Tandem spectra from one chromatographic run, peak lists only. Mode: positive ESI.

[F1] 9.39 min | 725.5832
117.0950:4 172.1308:5 289.1735:4 291.2868:5 299.2385:4 321.2601:4 409.2264:5 469.3316:4 528.5272:4 579.3789:4 607.2854:4 621.4105:4 664.3781:5 664.4268:4 722.5572:8 723.4924:4 723.5718:27 725.5857:100

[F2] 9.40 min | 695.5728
88.0779:6 117.0991:6 121.0170:5 126.1365:4 131.0558:6 221.1468:5 227.2019:5 229.1389:6 245.2189:4 247.1963:5 277.1547:5 295.0159:5 398.3672:4 509.4451:5 534.4309:4 674.6356:5 693.5386:8 695.5735:100

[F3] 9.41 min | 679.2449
83.0570:5 124.0692:7 161.1280:5 221.2234:5 243.1051:5 283.2678:10 337.0851:40 338.1266:6 339.1209:7 365.1316:100 366.1196:16 366.1420:27 422.3529:5 425.3192:5 547.3112:5 644.5100:8 676.5207:5 677.5359:18

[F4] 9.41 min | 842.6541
166.1325:22 227.2002:66 228.1984:29 244.1544:22 246.0721:24 260.2074:24 278.2354:25 288.0864:20 644.6144:24 662.6250:58 680.6042:79 681.6262:36 682.5889:26 839.5520:44 839.5967:64 839.6493:100 840.6289:78 840.6847:51

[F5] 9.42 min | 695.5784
157.1301:48 193.1542:54 203.1300:62 227.2014:60 233.1831:47 238.0181:63 283.2173:46 297.1616:48 337.0331:100 379.1306:40 399.2427:52 422.2286:48 423.3627:44 505.3250:73 578.3134:54 631.3818:45 692.5485:45 693.5934:79

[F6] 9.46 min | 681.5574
117.0879:5 173.1224:6 279.1606:11 307.2775:8 337.0741:17 337.1048:37 338.0771:6 338.0959:6 365.1350:49 366.1350:14 401.2330:11 467.2839:6 513.4242:6 663.4368:5 678.5239:8 678.5629:13 679.5456:27 681.5577:100

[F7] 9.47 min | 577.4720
113.1245:14 117.0895:8 151.0896:11 189.0694:7 191.1394:10 238.1978:7 297.2513:14 299.2583:8 319.2135:8 337.0816:12 338.1037:8 543.3920:7 560.5552:8 574.4444:7 574.4726:11 575.4092:21 575.4582:13 577.4730:100

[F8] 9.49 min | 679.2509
81.0671:6 215.1758:8 249.1318:7 251.2007:8 281.2288:7 283.2522:9 284.2654:11 290.1020:11 337.0370:10 337.1021:57 338.1044:7 346.2720:7 365.1295:100 366.0988:11 366.1425:29 677.4335:7 677.4765:11 677.5465:17

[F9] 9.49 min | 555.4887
95.0833:21 165.1620:18 221.2190:20 223.1162:20 247.2372:21 252.2642:79 264.2674:100 268.2516:16 280.2195:22 282.2707:27 297.2426:24 518.4860:18 518.5222:17 536.3262:21 536.4452:16 536.4894:81 537.5118:22 538.5031:21

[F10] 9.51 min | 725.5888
113.0616:3 175.1299:3 215.1821:3 231.1430:3 283.2606:4 309.2004:3 313.2365:3 331.2193:3 405.3227:4 485.3661:4 516.3323:4 566.5748:5 608.4104:4 722.5576:5 722.6151:5 723.5275:4 723.5868:8 725.5904:100

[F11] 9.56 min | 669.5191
97.0596:6 156.1007:8 193.1327:7 219.1712:5 263.2417:9 277.2275:6 324.9867:5 325.1862:10 327.0110:5 365.1283:16 390.2180:6 394.3226:6 443.3450:5 616.5543:6 667.5146:6 667.5658:6 667.6298:6 669.5211:100

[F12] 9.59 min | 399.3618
95.0886:7 97.0677:9 109.0719:16 135.1104:9 159.1211:9 165.1779:11 189.1599:8 245.1989:10 258.2242:10 267.2685:9 316.2798:10 337.0701:7 371.4096:8 373.0519:10 382.3194:10 397.3479:14 397.3846:13 399.3625:100

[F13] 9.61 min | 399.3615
81.0699:14 149.1331:15 159.1150:11 175.1329:14 177.1101:10 177.1320:13 185.1084:12 189.1629:9 191.1695:9 219.1884:14 241.1654:10 244.2020:11 303.2986:10 316.2919:9 375.1964:11 397.3184:11 397.3671:11 399.3594:100

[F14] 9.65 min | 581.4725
179.8067:8 202.2407:14 230.2063:9 250.2323:11 250.2525:11 262.2454:28 263.2474:9 278.2823:12 281.2037:11 307.2394:10 354.2577:10 382.2939:10 411.3099:12 562.5111:29 563.4829:16 579.4344:9 579.4996:8 581.4705:100

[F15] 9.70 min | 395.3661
81.0695:55 98.1083:79 105.0685:56 133.1176:40 145.1057:43 151.1358:50 159.1147:98 165.1679:66 173.1122:37 187.1364:35 200.1376:51 213.1217:61 253.1955:34 255.2201:51 301.2643:33 337.0983:100 392.9664:36 393.2317:51

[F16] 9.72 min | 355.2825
174.9810:6 222.0274:18 314.9618:12 355.2791:100

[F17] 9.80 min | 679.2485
283.2621:5 306.2476:5 309.1870:4 337.0214:6 337.1018:52 338.1147:9 365.0326:9 365.1336:100 366.1392:23 367.1267:7 390.2714:5 399.0634:4 410.3856:4 597.8468:4 677.6181:7

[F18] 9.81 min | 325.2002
127.0949:62 233.9033:62 279.8549:100 323.1949:33

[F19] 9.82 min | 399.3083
97.0901:25 105.0693:16 125.1328:16 183.0385:8 189.1697:13 192.1792:17 243.2418:25 328.1595:8 337.0904:11 338.0686:14 399.3029:100

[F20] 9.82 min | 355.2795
109.0958:100 285.0123:52 335.2538:95 338.3797:80

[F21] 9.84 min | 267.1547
155.1451:95 249.1473:100 251.1259:88

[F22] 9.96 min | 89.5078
74.9731:5 87.0054:100 88.0051:8

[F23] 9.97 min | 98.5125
78.0015:71 87.0005:100 88.0105:55 90.9314:51 90.9495:10 96.0094:38 97.0110:59

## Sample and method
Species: Homo sapiens
Mass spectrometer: maXis
Material: skin swab
Clinical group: deceased
Extract: 80% methanol
Method: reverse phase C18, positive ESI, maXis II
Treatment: decomposition of donor body outdoors
Study: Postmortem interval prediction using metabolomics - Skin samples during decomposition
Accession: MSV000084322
